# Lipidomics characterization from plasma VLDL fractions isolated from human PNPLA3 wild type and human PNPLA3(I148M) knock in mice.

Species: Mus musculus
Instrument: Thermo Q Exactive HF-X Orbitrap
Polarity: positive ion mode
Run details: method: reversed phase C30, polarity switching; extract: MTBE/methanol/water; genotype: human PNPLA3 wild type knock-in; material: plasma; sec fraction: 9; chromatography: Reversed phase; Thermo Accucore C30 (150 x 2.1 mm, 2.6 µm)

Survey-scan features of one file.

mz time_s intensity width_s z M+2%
729.6603 795 6.6e5 13 1 -
723.6016 796 8.2e6 18 1 15
784.5859 796 5.7e5 10 1 -
679.5758 797 6.3e5 33 - -
711.5666 811 3.9e6 7 1 10
684.2035 820 3.0e6 8 1 48
735.6378 830 1.1e6 13 1 -
665.5818 830 5.2e5 16 - -
713.6559 831 1.5e6 13 1 -
715.6671 833 4.4e5 15 - -
215.1254 835 5.3e5 455 - -
834.6019 841 7.9e5 11 1 16
734.5701 841 6.0e5 12 1 -
760.5855 850 2.8e6 12 1 15
810.6011 865 2.4e6 12 1 15
1028.9233 870 8.5e5 8 1 -
1027.9132 870 7.9e5 8 - -
1042.9254 870 6.5e5 9 - -
1068.9426 870 5.0e5 7 1 -
983.8757 871 2.8e7 9 1 35
1005.8573 871 1.3e7 9 1 24
1000.9021 871 2.0e6 8 1 25
1071.9394 871 1.9e6 8 1 37
1021.8312 871 7.1e5 9 1 46
550.6287 872 7.0e6 7 1 8
1043.9368 872 7.0e5 8 1 -
1003.8420 872 4.8e5 11 1 -
981.8602 873 4.4e5 11 1 -
963.9069 874 5.5e6 9 1 24
786.6012 880 2.8e6 11 1 14
573.9004 882 1.7e6 4 - -
550.8751 882 1.7e6 4 - -
758.2223 902 3.4e6 7 1 59
225.1710 907 3.9e6 877 - -
663.5802 948 6.2e5 11 1 -
658.6252 948 5.5e5 11 1 -
605.5836 956 1.7e6 6 1 -
610.5400 956 1.4e6 6 1 -
261.0658 964 4.5e5 319 - -
832.2410 970 3.2e6 6 1 69
227.0703 970 7.5e5 522 - -
565.5669 970 6.3e5 9 1 -
587.5494 971 4.9e5 10 1 -
505.5094 986 6.0e5 195 - -
226.1743 1003 5.2e5 435 - -
328.2539 1009 5.0e5 334 - -
906.2600 1019 2.7e6 6 1 76
813.6846 1021 5.0e5 11 1 -
691.6116 1027 3.5e6 7 1 14
686.6566 1027 3.2e6 7 1 10
669.6296 1027 2.2e6 7 1 -
649.6608 1027 1.2e6 7 1 -
757.6935 1027 1.0e6 7 1 -
671.6417 1027 1.0e6 7 1 -
552.4777 1027 5.2e5 11 1 -
369.3514 1028 6.1e5 12 1 -
939.8492 1028 4.5e5 6 1 -
246.1013 1038 6.3e5 426 - -
577.5684 1042 4.4e5 143 - -
980.2790 1057 2.3e6 6 1 91
961.8316 1060 9.2e5 7 1 25
939.8496 1060 7.3e5 9 1 -
563.5335 1072 7.5e5 147 - -
967.8808 1077 3.3e6 7 1 57
989.8627 1077 3.3e6 7 1 26
947.9120 1077 1.0e6 7 1 21
1055.9449 1077 4.5e5 7 1 -
1054.2978 1089 1.9e6 6 1 98
719.6459 1089 4.4e5 9 1 -
533.5409 1097 5.9e5 156 - -
989.8628 1109 6.3e6 7 1 26
1055.9449 1109 7.4e5 8 1 31
967.8809 1110 6.8e6 7 1 41
947.9121 1110 1.3e6 8 1 31
984.9066 1110 1.0e6 4 1 -
1129.3176 1115 1.7e6 5 1 65
1128.3169 1115 1.5e6 6 - -
209.1761 1124 1.5e6 743 - -
355.2816 1139 8.2e5 432 - -
569.9060 1147 8.5e5 4 - -
573.9010 1147 5.1e5 4 - -
591.5649 1147 7.2e5 121 - -
721.5857 1151 8.7e5 233 - -
399.3083 1161 4.6e5 293 - -
679.5755 1166 6.7e5 251 - -
561.5722 1173 5.2e5 136 - -
327.2504 1175 2.4e6 474 - -
942.7554 1175 4.9e5 6 1 -
968.7708 1189 7.6e5 5 1 26
868.7393 1193 9.4e5 9 1 25
918.7553 1195 1.5e6 9 1 31
899.7104 1198 4.5e5 13 1 -
894.7552 1199 1.8e6 14 1 -
944.7710 1201 3.6e6 6 1 25
949.7261 1201 9.2e5 6 1 19
371.2768 1205 8.3e5 397 - -
868.7393 1208 1.1e6 7 1 -
918.7554 1209 6.0e5 7 1 -
968.7710 1210 8.3e5 5 1 -
818.7238 1211 8.1e5 9 1 -
849.6949 1217 4.5e5 17 1 -
870.7552 1218 7.9e6 8 1 20
844.7395 1218 2.2e6 16 1 22
875.7108 1218 1.7e6 7 1 21
619.5963 1218 7.0e5 105 - -
941.7926 1218 6.7e5 8 1 -
376.3185 1218 4.6e5 199 - -
894.7553 1219 4.2e6 10 1 -
970.7856 1219 7.6e5 8 1 -
899.7109 1220 7.8e5 6 1 -
944.7705 1221 1.2e6 5 1 -
896.7706 1223 1.1e7 10 1 19
901.7259 1223 2.1e6 10 1 23
967.8075 1223 9.9e5 10 1 21
589.6033 1223 5.7e5 111 - -
946.7864 1229 1.1e7 6 1 26
951.7421 1229 1.5e6 5 1 32
1017.8247 1229 8.3e5 6 1 32
870.7551 1230 1.0e7 6 1 17
920.7709 1231 2.3e7 6 1 28
925.7260 1231 3.4e6 6 1 -
991.8086 1231 2.0e6 5 1 26
875.7111 1231 1.5e6 7 1 20
941.7920 1231 7.9e5 7 1 -
968.9162 1231 7.4e5 5 1 34
973.8670 1231 4.6e5 6 1 -
884.7705 1234 6.9e5 6 1 -
858.7551 1235 7.2e5 7 1 31
408.3085 1237 1.2e6 272 - -
928.7453 1239 9.7e5 9 1 -
922.7864 1240 9.4e6 10 1 23
993.8247 1240 7.7e5 9 1 34
901.7260 1241 2.2e6 6 1 -
896.7708 1242 1.6e7 7 1 -
927.7416 1242 1.5e6 9 - -
949.8045 1242 1.4e6 6 - -
967.8084 1242 1.1e6 7 1 -
250.1777 1242 8.9e5 300 - -
217.1046 1243 1.3e6 568 - -
846.7551 1246 2.2e7 6 1 18
851.7104 1246 3.3e6 5 1 18
917.7916 1246 1.9e6 6 1 21
820.7395 1247 2.2e6 12 1 16
898.7864 1250 6.2e7 5 1 22
903.7415 1250 5.4e6 5 1 22
969.8236 1250 4.1e6 5 1 27
919.7156 1250 6.0e5 6 1 -
224.6914 1250 5.9e5 5 - -
218.4384 1251 6.4e5 5 - -
575.5033 1251 5.0e5 6 - -
872.7710 1252 1.2e8 5 1 20
877.7258 1252 1.0e7 7 1 20
943.8077 1252 8.3e6 5 1 20
893.7003 1252 1.2e6 6 1 28
218.1876 1252 1.1e6 5 2 -
939.8118 1252 7.7e5 6 1 -
218.1945 1252 7.5e5 5 - -
928.7977 1252 5.5e5 6 1 -
218.4452 1252 4.9e5 5 - -
915.8138 1252 7.7e5 6 1 -
1029.8808 1252 5.0e5 5 1 -
661.6623 1252 4.7e5 71 - -
948.8021 1255 7.3e6 6 1 -
953.7572 1255 7.5e5 6 1 -
972.7998 1255 6.2e5 5 1 -
1019.8416 1255 5.1e5 5 1 -
406.3291 1256 4.4e5 161 - -
922.7865 1257 2.7e7 6 1 -
927.7417 1257 2.9e6 6 1 -
700.6309 1257 1.0e6 6 - -
815.7822 1257 6.6e5 4 - -
910.7867 1257 4.5e5 10 1 -
993.8242 1258 1.8e6 6 1 32
896.7708 1260 4.3e6 5 1 -
886.7864 1260 2.1e6 6 1 22
974.8174 1260 9.1e5 5 1 32
865.7264 1260 5.7e5 5 1 -
901.7259 1260 4.8e5 6 1 -
722.5891 1260 4.7e5 159 - -
860.7706 1261 3.4e6 7 1 19
271.1514 1261 2.3e6 571 - -
851.6802 1261 1.2e6 7 1 20
369.3513 1263 8.4e5 7 - -
691.6730 1263 6.7e5 5 1 -
275.1236 1264 4.7e5 158 - -
995.8393 1265 6.3e5 7 - -
924.8020 1266 9.0e6 9 1 -
929.7574 1266 1.0e6 7 1 22
903.7419 1267 1.6e6 5 1 -
969.8239 1267 9.3e5 6 1 -
898.7866 1268 1.5e7 7 1 -
245.1244 1269 4.4e6 732 1 -
872.7716 1269 3.5e6 6 1 -
950.8162 1269 2.5e6 14 1 26
232.1121 1269 4.6e5 173 - -
415.2114 1269 4.4e5 11 - -
900.8375 1270 2.1e7 3 1 17
834.7538 1270 1.9e7 7 1 16
570.5471 1270 5.1e6 6 1 7
207.4448 1270 3.0e6 5 2 -
850.7275 1270 2.1e6 5 1 17
856.8091 1270 1.9e6 5 1 -
207.6956 1270 1.8e6 5 - -
885.8229 1270 1.5e6 5 1 -
789.6833 1270 1.2e6 293 - -
827.7874 1270 1.1e6 5 - -
227.1139 1270 8.2e5 490 - -
408.3684 1270 6.6e5 280 - -
224.9080 1270 6.3e5 8 - -
439.3825 1270 6.0e5 272 - -
317.1567 1270 5.0e5 28 - -
293.2696 1270 4.9e5 9 - -
829.3641 1270 4.8e5 4 - -
829.7990 1271 3.2e8 5 1 17
828.7930 1271 2.1e7 6 - -
207.4512 1271 2.4e6 5 2 -
523.4714 1271 2.3e6 5 1 -
899.8312 1271 1.4e6 4 - -
207.7019 1271 1.3e6 5 - -
871.8430 1271 1.1e6 8 - -
833.7473 1271 1.1e6 7 - -
897.8389 1271 1.1e6 5 1 -
884.8383 1271 1.0e6 5 - -
896.8423 1271 9.7e5 6 - -
268.0142 1271 9.0e5 167 - -
645.6656 1271 4.8e5 42 - -
848.8190 1271 4.8e5 7 - -
882.8263 1272 1.8e6 5 1 -
872.8418 1272 1.8e6 6 1 -
986.9097 1272 1.0e6 5 1 -
367.3247 1272 7.0e5 480 - -
647.6272 1273 7.0e5 27 1 -
905.7572 1274 3.9e6 6 1 19
822.7551 1274 3.5e6 7 1 17
224.9051 1274 5.3e5 11 - -
225.4461 1274 4.9e5 6 - -
900.8006 1274 7.2e7 6 1 22
971.8387 1274 4.7e6 7 1 27
231.1088 1274 3.8e6 536 - -
225.1952 1274 6.9e5 6 - -
452.3947 1274 6.8e5 726 - -
225.2022 1274 6.1e5 5 - -
409.2546 1274 4.4e5 25 - -
349.2947 1275 1.8e6 533 - -
601.5185 1275 1.2e6 6 1 -
941.8296 1275 1.2e6 6 1 58
875.6885 1275 8.7e5 5 - -
747.5235 1275 6.8e5 126 1 -
963.9070 1275 4.7e5 22 - -
359.1674 1275 4.4e5 326 - -
874.7864 1276 2.5e8 6 1 20
945.8232 1276 1.6e7 5 1 23
218.6914 1276 2.2e6 6 2 -
218.6982 1276 2.0e6 5 - -
917.8287 1276 1.5e6 5 1 -
218.9489 1276 1.3e6 5 - -
577.5176 1276 1.0e6 6 1 -
575.5029 1276 9.6e5 6 - -
930.8140 1276 8.7e5 6 1 -
1031.8972 1276 6.4e5 6 1 -
916.8289 1276 5.6e5 4 - -
796.7390 1276 4.8e5 12 - -
879.7412 1277 1.4e7 6 1 20
218.9421 1277 1.4e6 6 - -
895.7154 1277 1.3e6 6 1 27
424.3632 1277 9.5e5 648 - -
995.7977 1277 5.5e5 4 1 -
213.0981 1277 4.7e5 15 - -
848.7706 1278 3.1e7 6 1 18
926.8167 1279 6.2e6 6 1 30
853.7261 1279 2.3e6 6 1 15
919.8054 1279 2.0e6 6 1 28
250.9878 1279 1.2e6 534 - -
617.6346 1280 6.0e5 62 - -
786.6822 1281 5.2e5 24 - -
723.6618 1284 1.2e6 6 1 -
862.7868 1285 3.0e6 6 1 19
709.6136 1285 4.5e5 85 - -
952.8323 1286 9.9e5 12 1 28
950.8180 1287 1.2e6 7 1 -
914.8181 1289 7.6e5 6 1 27
837.7746 1289 4.6e5 9 - -
337.1044 1289 4.4e5 74 - -
328.2540 1289 4.3e5 85 - -
343.1726 1289 1.9e6 87 - -
888.8022 1290 3.0e6 7 1 23
924.8021 1290 1.1e6 5 1 -
215.0791 1291 4.7e5 88 - -
413.2661 1291 4.5e5 19 - -
406.3291 1291 4.4e5 88 - -
408.3085 1292 1.3e6 88 - -
215.1254 1292 4.8e5 85 - -
708.6099 1293 1.7e6 21 - -
350.2664 1293 4.3e5 87 - -
679.5754 1294 5.7e5 19 - -
907.7728 1297 2.9e6 6 1 20
973.8548 1297 2.4e6 6 1 26
723.6597 1297 1.1e6 6 1 -
369.3511 1297 6.1e5 7 - -
902.8178 1297 3.8e7 7 1 23
926.8180 1297 4.2e6 6 1 -
603.5346 1298 1.1e6 4 1 -
932.8286 1298 6.4e5 5 1 -
943.8444 1298 6.0e5 6 - -
944.8443 1298 5.9e5 5 1 -
919.8451 1298 5.7e5 5 1 -
997.8116 1298 4.6e5 6 1 -
1033.9135 1298 4.6e5 5 - -
876.8023 1299 1.4e8 5 1 20
947.8393 1299 8.3e6 5 1 23
881.7571 1299 8.1e6 7 1 21
900.8023 1299 1.7e6 6 1 -
577.5185 1299 1.5e6 6 1 -
219.1954 1299 1.3e6 5 - -
219.2023 1299 9.5e5 5 2 -
219.4462 1299 8.7e5 5 - -
897.7314 1299 8.6e5 5 1 -
219.4531 1299 6.1e5 5 - -
474.3904 1300 6.6e5 294 - -
751.5179 1300 6.5e5 183 - -
393.3326 1300 5.3e5 11 - -
850.7865 1301 2.3e7 6 1 19
928.8327 1301 6.7e6 6 1 27
855.7424 1302 1.8e6 5 1 -
921.8221 1302 1.3e6 6 1 20
933.7867 1302 4.5e5 5 - -
824.7707 1304 2.8e6 6 1 19
916.8332 1311 5.3e5 6 1 -
890.8180 1312 1.9e6 7 1 23
864.8024 1315 7.4e5 6 1 -
675.6590 1315 4.8e5 66 1 -
573.9006 1315 4.6e5 5 - -
569.9061 1316 9.1e5 5 - -
759.6733 1317 4.5e5 85 - -
369.3512 1319 5.3e5 6 - -
930.8492 1321 2.3e6 6 1 21
904.8337 1325 7.3e6 6 1 20
956.8650 1325 6.9e5 6 1 -
285.1308 1326 8.9e5 88 - -
909.7889 1326 5.0e5 7 1 -
878.8181 1327 4.8e6 6 1 20
883.7734 1327 4.4e5 5 - -
760.6667 1328 6.1e5 91 - -
704.6354 1332 2.2e6 88 - -
852.8023 1332 1.7e6 5 1 18
745.6566 1334 7.5e5 95 - -
517.2565 1336 4.9e5 86 1 -
374.3028 1336 4.5e5 89 - -
310.2351 1339 6.4e5 87 - -
369.3515 1340 7.9e5 7 1 -
376.3186 1342 5.2e5 87 - -
773.6886 1347 9.7e5 290 - -
723.6017 1348 9.5e6 90 1 -
932.8647 1348 8.6e5 7 1 25
906.8493 1352 1.0e6 7 1 16
725.6083 1355 1.3e6 89 - -
255.1062 1355 9.0e5 88 - -
250.1777 1356 9.2e5 87 - -
880.8334 1357 7.1e5 6 1 -
722.5895 1358 5.1e5 87 - -
275.1233 1360 5.1e5 89 - -
377.3260 1365 7.0e5 362 - -
257.1244 1365 4.8e5 410 - -
277.1282 1365 4.7e5 152 - -
366.3214 1365 2.9e6 546 - -
436.3573 1365 1.5e6 9 - -
236.1869 1365 8.5e5 11 - -
333.2996 1365 8.2e5 11 - -
718.6467 1365 7.9e5 16 1 -
282.2790 1365 7.1e5 10 - -
392.2877 1365 5.4e5 8 - -
419.3156 1365 5.0e5 10 - -
288.2532 1365 4.8e5 79 - -
338.3415 1366 3.8e6 11 1 -
394.3501 1366 1.9e6 412 - -
410.3477 1366 1.9e6 539 - -
699.6041 1366 1.2e6 43 1 -
680.4806 1366 1.2e6 10 1 -
683.6089 1366 8.1e5 121 - -
386.3777 1366 7.7e5 7 - -
304.2493 1366 5.8e5 192 - -
493.4733 1366 5.1e5 206 - -
331.1124 1366 4.9e5 219 - -
638.6274 1366 4.6e5 9 - -
219.0862 1366 4.5e5 11 - -
369.3515 1367 1.4e8 6 1 4
675.6783 1367 3.1e7 5 1 12
685.6247 1367 7.5e6 229 1 -
422.3415 1367 4.4e6 8 1 5
681.6509 1367 4.3e6 419 1 12
322.2950 1367 3.5e6 183 1 -
1026.9959 1367 2.8e6 5 1 34
674.6720 1367 2.0e6 5 - -
243.2109 1367 1.5e6 6 - -
657.5934 1367 1.4e6 92 1 17
257.2264 1367 1.2e6 5 1 -
454.3741 1367 9.7e5 517 - -
287.2732 1367 9.2e5 5 - -
259.2418 1367 9.2e5 5 - -
215.1797 1367 7.8e5 5 - -
